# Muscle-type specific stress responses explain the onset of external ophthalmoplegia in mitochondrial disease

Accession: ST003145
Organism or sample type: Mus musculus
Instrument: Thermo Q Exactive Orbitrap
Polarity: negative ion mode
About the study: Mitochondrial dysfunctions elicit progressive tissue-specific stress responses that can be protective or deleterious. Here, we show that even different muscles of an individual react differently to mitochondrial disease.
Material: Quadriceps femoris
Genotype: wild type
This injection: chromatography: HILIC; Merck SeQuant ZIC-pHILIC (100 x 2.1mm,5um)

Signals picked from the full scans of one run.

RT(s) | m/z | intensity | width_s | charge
640 | 72.009 | 4.8e5 | 10 | -
642 | 247.094 | 3.2e5 | 8 | -
643 | 129.019 | 1.3e6 | 13 | -
643 | 115.004 | 4.0e5 | 5 | -
643 | 404.105 | 2.6e5 | 13 | -
644 | 191.020 | 2.6e6 | 17 | -
644 | 94.981 | 1.3e6 | 24 | -
644 | 117.020 | 9.7e5 | 9 | -
644 | 169.986 | 5.7e5 | 9 | -
644 | 73.030 | 4.7e5 | 9 | -
644 | 60.022 | 3.2e5 | 16 | -
645 | 487.100 | 2.3e6 | 10 | -
645 | 474.147 | 1.8e6 | 7 | -
645 | 61.988 | 1.2e6 | 31 | -
645 | 209.030 | 1.1e6 | 15 | -
645 | 131.035 | 9.7e5 | 7 | -
646 | 533.136 | 7.0e5 | 17 | -
647 | 216.099 | 8.0e5 | 9 | -
647 | 143.108 | 3.6e5 | 30 | -
649 | 131.083 | 4.3e6 | 8 | -
649 | 171.006 | 3.7e6 | 9 | -
649 | 516.205 | 5.7e5 | 9 | -
649 | 551.145 | 3.5e5 | 16 | -
650 | 423.091 | 7.5e5 | 10 | -
650 | 224.023 | 7.1e5 | 7 | -
651 | 78.959 | 4.6e5 | 9 | -
651 | 119.035 | 4.0e5 | 21 | -
652 | 80.975 | 7.1e6 | 6 | -
652 | 300.049 | 6.7e5 | 8 | -
652 | 132.086 | 4.7e5 | 6 | -
652 | 379.065 | 2.2e5 | 9 | -
653 | 143.035 | 6.2e5 | 15 | -
653 | 85.030 | 4.0e5 | 26 | -
653 | 459.031 | 2.7e5 | 6 | -
654 | 323.029 | 6.2e6 | 10 | 1
654 | 101.025 | 1.2e6 | 19 | -
654 | 91.022 | 3.9e5 | 18 | -
654 | 211.001 | 3.6e5 | 11 | -
656 | 166.029 | 2.0e6 | 9 | -
656 | 71.014 | 4.1e5 | 36 | -
657 | 606.074 | 8.2e5 | 11 | -
657 | 268.086 | 4.3e5 | 10 | -
657 | 665.146 | 3.0e5 | 9 | -
657 | 213.078 | 2.5e5 | 5 | -
658 | 341.109 | 7.2e6 | 20 | 1
658 | 161.046 | 5.9e6 | 22 | 1
658 | 281.088 | 7.6e5 | 16 | -
658 | 357.104 | 5.2e5 | 15 | -
658 | 613.142 | 5.0e5 | 7 | -
658 | 166.054 | 4.6e5 | 30 | -
658 | 134.047 | 4.1e5 | 14 | -
658 | 203.067 | 3.1e5 | 13 | -
659 | 221.067 | 1.7e6 | 15 | -
659 | 683.228 | 5.1e5 | 7 | -
659 | 89.028 | 3.5e5 | 9 | -
660 | 179.056 | 2.3e6 | 21 | -
660 | 263.077 | 6.4e5 | 21 | -
661 | 60.980 | 8.1e6 | 5 | -
661 | 61.005 | 6.9e6 | 5 | -
664 | 129.019 | 1.7e6 | 11 | -
664 | 689.159 | 1.6e6 | 9 | 1
665 | 117.020 | 5.3e6 | 7 | -
665 | 384.996 | 5.5e5 | 17 | -
665 | 73.030 | 5.5e5 | 11 | -
665 | 228.028 | 4.7e5 | 16 | -
667 | 78.959 | 2.5e6 | 5 | -
668 | 173.515 | 1.4e6 | 8 | -
668 | 59.997 | 5.0e5 | 47 | -
668 | 86.762 | 4.5e5 | 13 | -
670 | 96.970 | 1.4e6 | 7 | -
670 | 133.014 | 5.3e5 | 12 | -
671 | 267.073 | 5.9e6 | 9 | 1
671 | 78.959 | 2.9e6 | 5 | -
671 | 77.235 | 2.7e6 | 10 | -
671 | 135.031 | 2.1e6 | 12 | -
671 | 426.022 | 1.4e6 | 17 | -
671 | 77.234 | 1.1e6 | 12 | -
671 | 774.074 | 5.3e5 | 13 | -
672 | 577.060 | 8.3e6 | 9 | 1
672 | 347.214 | 6.6e5 | 13 | -
672 | 138.980 | 6.0e5 | 9 | -
672 | 346.863 | 4.8e5 | 12 | -
673 | 347.018 | 1.7e6 | 13 | -
674 | 459.031 | 2.7e6 | 10 | -
675 | 488.059 | 8.7e5 | 7 | -
675 | 101.061 | 3.4e5 | 13 | -
678 | 140.012 | 1.7e6 | 12 | -
679 | 230.015 | 7.3e5 | 17 | -
679 | 59.985 | 4.2e5 | 21 | -
680 | 145.014 | 1.5e6 | 8 | -
680 | 322.045 | 1.4e6 | 7 | -
680 | 91.022 | 4.1e5 | 13 | -
681 | 445.017 | 6.1e6 | 8 | 1
681 | 503.162 | 2.5e6 | 19 | 1
681 | 306.077 | 5.6e5 | 34 | -
681 | 209.030 | 4.1e5 | 12 | -
681 | 333.060 | 3.2e5 | 11 | -
681 | 103.041 | 2.7e5 | 8 | -
682 | 326.989 | 3.0e6 | 7 | -
682 | 103.004 | 1.5e6 | 7 | -
